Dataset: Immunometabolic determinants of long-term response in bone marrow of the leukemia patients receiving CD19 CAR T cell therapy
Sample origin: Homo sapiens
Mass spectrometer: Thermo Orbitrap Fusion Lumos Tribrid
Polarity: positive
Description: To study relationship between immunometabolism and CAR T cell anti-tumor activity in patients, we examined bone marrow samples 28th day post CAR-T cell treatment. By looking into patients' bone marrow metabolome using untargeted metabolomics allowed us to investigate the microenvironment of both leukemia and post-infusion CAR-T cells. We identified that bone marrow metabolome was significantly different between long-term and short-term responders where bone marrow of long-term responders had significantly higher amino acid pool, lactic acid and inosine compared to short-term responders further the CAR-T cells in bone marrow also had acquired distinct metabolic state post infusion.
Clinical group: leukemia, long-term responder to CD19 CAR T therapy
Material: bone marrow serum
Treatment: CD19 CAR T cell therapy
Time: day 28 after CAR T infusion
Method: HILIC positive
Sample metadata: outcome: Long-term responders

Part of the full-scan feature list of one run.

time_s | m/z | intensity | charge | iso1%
452 | 187.014 | 2.0e5 | - | -
452 | 310.235 | 1.7e5 | - | -
452 | 374.303 | 1.6e5 | - | -
452 | 277.089 | 8.8e5 | - | -
452 | 178.287 | 8.7e5 | - | -
452 | 416.110 | 7.4e5 | - | -
452 | 366.975 | 5.8e5 | - | -
452 | 202.969 | 5.3e5 | - | -
452 | 498.112 | 4.6e5 | - | -
452 | 179.079 | 4.2e5 | - | -
452 | 226.012 | 3.4e5 | - | -
452 | 399.148 | 2.1e5 | - | -
452 | 721.002 | 1.6e5 | - | -
452 | 108.251 | 1.6e5 | - | -
452 | 172.980 | 1.6e5 | - | -
453 | 761.016 | 1.0e6 | - | -
453 | 374.963 | 6.9e5 | - | -
453 | 326.056 | 5.8e5 | - | -
453 | 246.951 | 5.0e5 | - | -
453 | 408.960 | 4.7e5 | - | -
453 | 350.981 | 3.9e5 | - | -
453 | 322.970 | 3.1e5 | - | -
453 | 311.009 | 3.0e5 | - | -
453 | 638.999 | 2.9e5 | - | -
453 | 538.969 | 2.5e5 | - | -
453 | 268.967 | 2.3e5 | - | -
454 | 284.972 | 1.4e6 | - | -
454 | 292.960 | 1.1e6 | - | -
454 | 226.988 | 6.9e5 | - | -
454 | 182.048 | 2.7e5 | - | -
454 | 463.015 | 1.7e5 | - | -
454 | 271.002 | 1.4e6 | - | -
454 | 244.954 | 1.0e6 | - | -
454 | 456.966 | 4.1e5 | - | -
454 | 271.973 | 1.7e5 | - | -
455 | 490.963 | 3.0e5 | - | -
455 | 394.044 | 1.3e6 | 1 | 12
455 | 476.046 | 1.2e6 | 1 | 11
455 | 230.038 | 1.1e6 | - | -
455 | 178.290 | 7.1e5 | - | -
455 | 558.050 | 6.4e5 | - | -
455 | 140.068 | 6.2e5 | - | -
455 | 381.012 | 1.8e5 | - | -
456 | 104.071 | 5.8e5 | - | -
456 | 280.188 | 2.1e5 | - | -
457 | 437.023 | 1.1e6 | - | -
457 | 249.026 | 8.0e5 | - | -
457 | 519.026 | 5.4e5 | - | -
457 | 166.017 | 3.9e5 | - | -
457 | 327.251 | 3.8e5 | - | -
457 | 292.068 | 2.7e5 | - | -
457 | 162.998 | 1.5e6 | - | -
457 | 329.014 | 1.1e6 | - | -
457 | 241.155 | 3.1e5 | - | -
457 | 228.997 | 2.1e5 | - | -
458 | 80.131 | 1.7e6 | - | -
458 | 184.980 | 1.4e6 | - | -
458 | 266.983 | 1.2e6 | - | -
458 | 348.986 | 6.3e5 | - | -
458 | 430.989 | 4.0e5 | - | -
458 | 328.967 | 2.0e5 | - | -
458 | 376.972 | 1.9e5 | - | -
458 | 233.051 | 1.6e5 | - | -
458 | 261.131 | 4.0e5 | - | -
458 | 357.261 | 3.9e5 | 1 | 26
458 | 408.308 | 2.5e5 | - | -
459 | 292.960 | 9.7e5 | - | -
459 | 74.096 | 6.1e5 | - | -
459 | 349.092 | 6.1e5 | - | -
459 | 374.963 | 6.0e5 | - | -
459 | 251.137 | 4.0e5 | - | -
459 | 246.951 | 3.2e5 | - | -
459 | 371.074 | 2.9e5 | - | -
459 | 178.288 | 2.9e5 | - | -
459 | 456.966 | 2.6e5 | - | -
459 | 168.100 | 2.0e5 | - | -
459 | 271.973 | 1.8e5 | - | -
459 | 679.013 | 6.4e5 | - | -
459 | 282.978 | 5.4e5 | - | -
459 | 245.107 | 4.3e5 | - | -
459 | 408.960 | 3.4e5 | - | -
459 | 538.969 | 2.1e5 | - | -
459 | 146.118 | 1.6e5 | - | -
460 | 271.002 | 1.0e6 | 1 | 5
460 | 313.235 | 7.7e5 | 1 | 21
460 | 166.084 | 7.3e5 | - | -
460 | 344.985 | 5.4e5 | - | -
460 | 170.025 | 4.5e5 | - | -
460 | 316.116 | 3.4e5 | - | -
460 | 421.233 | 2.6e5 | - | -
460 | 263.137 | 2.4e5 | - | -
460 | 326.957 | 2.4e5 | - | -
460 | 273.167 | 2.3e5 | - | -
460 | 490.963 | 1.9e5 | - | -
461 | 148.043 | 2.8e5 | - | -
461 | 341.266 | 2.5e5 | - | -
461 | 187.008 | 2.1e5 | - | -
461 | 267.930 | 1.3e6 | - | -
461 | 349.933 | 7.6e5 | - | -
461 | 74.096 | 7.0e5 | - | -
461 | 118.086 | 6.2e5 | - | -
461 | 223.966 | 3.1e5 | - | -
461 | 144.009 | 2.6e5 | - | -
461 | 219.011 | 1.8e5 | - | -
462 | 165.063 | 1.6e6 | 1 | 6
462 | 245.948 | 1.4e6 | - | -
462 | 134.019 | 8.7e5 | - | -
462 | 298.025 | 8.7e5 | - | -
462 | 143.082 | 8.4e5 | - | -
462 | 187.045 | 5.6e5 | - | -
462 | 90.055 | 4.1e5 | - | -
462 | 431.936 | 3.7e5 | - | -
462 | 213.011 | 3.7e5 | - | -
462 | 191.029 | 3.1e5 | - | -
462 | 203.980 | 2.3e5 | - | -
462 | 380.028 | 2.3e5 | - | -
462 | 165.991 | 1.9e5 | - | -
462 | 462.031 | 1.8e5 | - | -
462 | 216.022 | 1.6e5 | - | -
462 | 231.035 | 2.4e5 | - | -
462 | 252.157 | 1.8e5 | - | -
463 | 118.972 | 3.2e5 | - | -
463 | 104.998 | 1.9e5 | - | -
463 | 122.096 | 2.7e5 | - | -
464 | 161.030 | 1.6e6 | - | -
464 | 139.048 | 8.8e5 | - | -
464 | 325.036 | 6.1e5 | - | -
464 | 83.060 | 4.5e5 | - | -
464 | 243.033 | 4.1e5 | - | -
464 | 407.039 | 1.8e5 | - | -
465 | 104.071 | 5.7e5 | - | -
466 | 173.078 | 8.6e5 | 1 | 7
466 | 125.107 | 5.6e5 | - | -
466 | 140.093 | 3.4e5 | - | -
466 | 153.063 | 2.4e5 | - | -
466 | 426.988 | 2.1e5 | - | -
466 | 280.954 | 1.8e5 | - | -
466 | 118.086 | 6.7e5 | - | -
466 | 158.964 | 2.0e5 | - | -
466 | 337.105 | 1.5e5 | - | -
468 | 74.096 | 7.7e5 | - | -
468 | 203.139 | 1.6e6 | 1 | 12
468 | 128.953 | 1.1e6 | - | -
468 | 225.121 | 9.9e5 | 1 | 10
468 | 247.103 | 2.7e5 | - | -
468 | 147.003 | 2.3e5 | - | -
468 | 141.066 | 1.8e5 | - | -
469 | 262.982 | 5.0e5 | - | -
469 | 80.131 | 1.4e6 | - | -
469 | 81.045 | 3.7e5 | - | -
470 | 177.014 | 1.5e5 | - | -
472 | 160.133 | 2.3e5 | - | -
473 | 74.096 | 9.0e5 | - | -
473 | 146.118 | 7.0e5 | - | -
473 | 97.076 | 2.3e5 | - | -
473 | 180.979 | 2.5e5 | - | -
473 | 202.217 | 1.8e5 | - | -
473 | 302.940 | 1.7e5 | - | -
474 | 128.953 | 8.7e5 | - | -
475 | 125.107 | 7.5e5 | 1 | 7
475 | 106.086 | 3.6e5 | - | -
475 | 198.087 | 2.0e5 | - | -
475 | 377.166 | 2.2e5 | - | -
476 | 365.045 | 2.1e5 | - | -
476 | 125.107 | 6.6e5 | - | -
476 | 348.100 | 2.9e5 | - | -
476 | 198.996 | 1.9e5 | - | -
476 | 162.907 | 1.8e5 | - | -
476 | 178.045 | 1.7e5 | - | -
477 | 298.025 | 1.4e6 | - | -
477 | 266.098 | 1.2e6 | - | -
477 | 166.084 | 1.2e6 | - | -
477 | 189.123 | 2.5e5 | - | -
478 | 216.022 | 6.9e5 | - | -
478 | 140.002 | 4.8e5 | - | -
478 | 200.068 | 3.4e5 | - | -
478 | 318.191 | 3.3e5 | - | -
478 | 369.062 | 3.1e5 | - | -
478 | 409.055 | 2.8e5 | - | -
478 | 211.105 | 2.1e5 | - | -
478 | 258.033 | 1.9e5 | - | -
478 | 256.014 | 1.8e5 | - | -
478 | 340.036 | 1.7e5 | - | -
478 | 356.078 | 1.7e5 | - | -
478 | 245.049 | 1.0e6 | - | -
478 | 327.052 | 9.8e5 | - | -
478 | 125.021 | 9.7e5 | - | -
478 | 159.918 | 2.3e5 | - | -
478 | 164.352 | 2.3e5 | - | -
478 | 212.992 | 1.9e5 | - | -
479 | 323.218 | 1.8e6 | 1 | 15
479 | 103.039 | 1.6e6 | - | -
479 | 176.029 | 1.1e6 | - | -
479 | 86.060 | 4.2e5 | - | -
479 | 287.059 | 3.8e5 | - | -
479 | 85.028 | 3.7e5 | - | -
479 | 438.081 | 2.2e5 | - | -
479 | 178.290 | 4.2e5 | - | -
479 | 161.829 | 3.5e5 | - | -
479 | 160.097 | 2.2e5 | - | -
